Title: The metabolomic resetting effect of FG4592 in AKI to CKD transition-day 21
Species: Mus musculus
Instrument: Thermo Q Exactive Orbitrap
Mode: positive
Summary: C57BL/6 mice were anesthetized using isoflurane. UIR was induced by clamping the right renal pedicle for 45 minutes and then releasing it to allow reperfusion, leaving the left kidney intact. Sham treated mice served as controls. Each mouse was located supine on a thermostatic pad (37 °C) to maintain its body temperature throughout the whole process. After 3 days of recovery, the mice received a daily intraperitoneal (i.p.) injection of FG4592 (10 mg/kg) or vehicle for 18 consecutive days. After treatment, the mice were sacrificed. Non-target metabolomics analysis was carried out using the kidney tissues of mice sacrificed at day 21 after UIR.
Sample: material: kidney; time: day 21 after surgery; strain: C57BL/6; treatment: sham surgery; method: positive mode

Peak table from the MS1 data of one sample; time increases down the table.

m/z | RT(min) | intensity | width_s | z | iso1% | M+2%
223.1 | 6.18 | 5.4e5 | 44 | - | - | -
393.2 | 6.18 | 5.3e5 | 6 | - | - | -
203.1 | 6.18 | 2.9e5 | 9 | - | - | -
209.1 | 6.18 | 2.5e5 | 9 | - | - | -
165.1 | 6.18 | 2.4e5 | 8 | - | - | -
101.1 | 6.21 | 2.1e6 | 41 | - | - | -
128.1 | 6.21 | 1.2e6 | 14 | - | - | -
172.0 | 6.21 | 1.0e6 | 273 | 1 | 13 | -
144.1 | 6.21 | 7.5e5 | 18 | - | - | -
107.1 | 6.21 | 5.1e5 | 15 | - | - | -
151.1 | 6.21 | 5.1e5 | 20 | - | - | -
194.1 | 6.23 | 1.2e6 | 17 | - | - | -
170.1 | 6.23 | 6.6e5 | 6 | - | - | -
187.1 | 6.23 | 3.1e5 | 9 | - | - | -
169.1 | 6.23 | 2.9e5 | 27 | - | - | -
152.1 | 6.23 | 2.9e5 | 99 | - | - | -
139.1 | 6.23 | 2.8e5 | 6 | - | - | -
176.1 | 6.23 | 2.4e5 | 6 | - | - | -
155.1 | 6.23 | 2.4e5 | 11 | - | - | -
117.1 | 6.23 | 2.0e5 | 32 | - | - | -
232.2 | 6.26 | 1.2e6 | 6 | - | - | -
423.2 | 6.26 | 1.1e6 | 6 | - | - | -
125.1 | 6.26 | 2.6e5 | 6 | - | - | -
185.1 | 6.26 | 2.2e5 | 11 | - | - | -
205.1 | 6.28 | 2.4e6 | 6 | - | - | -
102.1 | 6.28 | 1.8e6 | 6 | - | - | -
247.1 | 6.28 | 7.4e5 | 8 | - | - | -
260.1 | 6.28 | 5.0e5 | 6 | - | - | -
261.1 | 6.28 | 2.7e5 | 9 | - | - | -
416.1 | 6.28 | 2.6e5 | 6 | - | - | -
211.1 | 6.28 | 2.5e5 | 32 | - | - | -
276.2 | 6.28 | 2.4e5 | 11 | - | - | -
123.1 | 6.31 | 1.4e6 | 17 | - | - | -
111.1 | 6.31 | 1.1e6 | 18 | - | - | -
114.1 | 6.31 | 5.1e5 | 20 | - | - | -
151.1 | 6.31 | 4.9e5 | 8 | - | - | -
237.1 | 6.31 | 4.7e5 | 15 | - | - | -
208.1 | 6.31 | 4.4e5 | 12 | - | - | -
255.1 | 6.31 | 4.3e5 | 9 | 1 | 19 | -
141.1 | 6.31 | 2.3e5 | 29 | - | - | -
